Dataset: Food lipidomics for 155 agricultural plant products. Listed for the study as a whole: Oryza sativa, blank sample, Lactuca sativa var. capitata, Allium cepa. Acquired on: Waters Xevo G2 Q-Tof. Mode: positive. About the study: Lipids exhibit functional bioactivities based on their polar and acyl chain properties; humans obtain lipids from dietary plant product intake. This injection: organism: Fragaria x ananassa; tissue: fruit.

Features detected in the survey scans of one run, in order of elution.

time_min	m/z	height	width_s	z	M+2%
4.94	584.513	4.5e2	3	-	-
4.94	774.593	3.6e2	2	-	-
4.94	842.592	2.4e2	3	-	-
4.94	716.574	8.5e2	3	-	-
4.94	712.492	6.5e2	10	-	-
4.94	896.666	4.0e2	3	-	-
4.94	111.093	3.4e2	4	-	-
4.94	897.691	3.0e2	1	-	-
4.94	611.202	2.7e2	3	-	-
4.94	715.567	7.3e2	4	-	-
4.94	716.608	5.7e2	1	-	-
4.94	691.522	4.2e2	2	-	-
4.95	820.636	5.4e2	2	-	-
4.95	695.450	2.7e2	4	-	-
4.95	715.553	6.3e2	3	-	-
4.95	584.503	2.7e2	3	-	-
4.96	429.365	6.4e2	4	-	-
4.96	712.481	6.3e2	2	-	-
4.96	715.496	4.2e2	6	-	-
4.96	599.495	3.9e2	2	-	-
4.96	430.379	3.4e2	3	-	-
4.96	702.588	3.1e2	2	-	-
4.96	842.580	2.9e2	3	-	-
4.96	697.480	2.9e2	4	-	-
4.96	774.606	2.2e2	2	-	-
4.97	801.648	5.4e2	2	-	-
4.97	791.629	3.9e2	3	-	-
4.97	151.124	3.7e2	2	-	-
4.97	392.286	3.4e2	2	-	-
4.97	715.534	3.0e2	3	-	-
4.97	619.552	2.2e2	4	-	-
4.97	799.635	7.9e2	3	-	-
4.97	561.469	2.6e2	2	-	-
4.98	843.679	4.8e2	2	-	-
4.98	279.160	3.8e2	2	-	-
4.98	592.528	3.4e2	3	-	-
4.98	711.473	3.4e2	3	-	-
4.98	621.493	2.8e2	2	-	-
4.98	590.514	2.8e2	4	-	-
4.98	156.136	2.2e2	3	-	-
4.98	690.515	5.2e2	2	-	-
4.98	845.619	5.1e2	5	-	-
4.98	799.656	5.1e2	5	-	-
4.98	781.572	5.1e2	2	-	-
4.98	183.150	4.2e2	7	-	-
4.98	843.690	3.7e2	4	-	-
4.98	155.117	2.8e2	3	-	-
4.98	188.961	7.4e2	6	-	-
4.98	170.125	7.0e2	3	-	-
4.98	715.520	4.2e2	5	-	-
4.98	820.617	2.8e2	2	-	-
4.98	781.632	2.4e2	2	-	-
4.99	170.131	8.3e2	2	-	-
4.99	998.715	5.8e2	1	1	-
5.00	842.661	1.0e3	4	1	-
5.00	427.383	5.4e2	5	-	-
5.00	716.516	4.5e2	4	-	-
5.00	814.648	4.3e2	4	-	-
5.00	301.212	2.9e2	3	-	-
5.00	865.661	2.4e2	2	-	-
5.00	618.547	7.3e2	2	-	-
5.00	114.092	4.3e2	1	-	-
5.00	167.030	3.8e2	5	-	-
5.00	118.087	3.3e2	3	-	-
5.01	757.540	8.3e2	2	-	-
5.01	778.541	4.6e2	1	-	-
5.01	183.146	3.8e2	3	-	-
5.02	533.459	6.4e2	4	-	-
5.02	688.480	5.4e2	3	-	-
5.02	757.576	4.5e2	4	-	-
5.02	111.093	4.1e2	4	-	-
5.02	828.663	3.1e2	6	-	-
5.02	605.528	3.1e2	5	-	-
5.02	800.614	2.9e2	2	-	-
5.02	169.133	6.4e2	15	-	-
5.02	430.370	4.1e2	1	-	-
5.02	636.546	3.3e2	5	-	-
5.02	713.490	3.2e2	7	-	-
5.02	681.466	5.9e2	2	-	-
5.02	762.562	4.3e2	5	-	-
5.02	129.103	4.1e2	11	-	-
5.02	791.633	3.9e2	4	-	-
5.02	139.125	2.9e2	5	-	-
5.03	622.524	1.0e3	4	-	-
5.03	690.503	5.5e2	4	-	-
5.03	844.624	4.0e2	4	-	-
5.05	736.509	7.6e2	5	-	-
5.05	796.563	6.9e2	7	-	-
5.05	668.613	5.6e2	7	-	-
5.05	688.505	4.2e2	12	-	-
5.05	778.533	3.7e2	4	-	-
5.07	694.501	9.5e2	6	-	-
5.07	796.577	6.5e2	7	1	-
5.07	701.404	6.3e2	5	-	-
5.07	1273.001	5.7e2	4	-	-
5.07	331.279	4.8e2	6	-	-
5.07	795.572	3.5e2	4	-	-
5.07	111.090	3.4e2	6	-	-
5.07	761.533	2.7e2	5	-	-
5.07	824.654	2.6e2	6	-	-
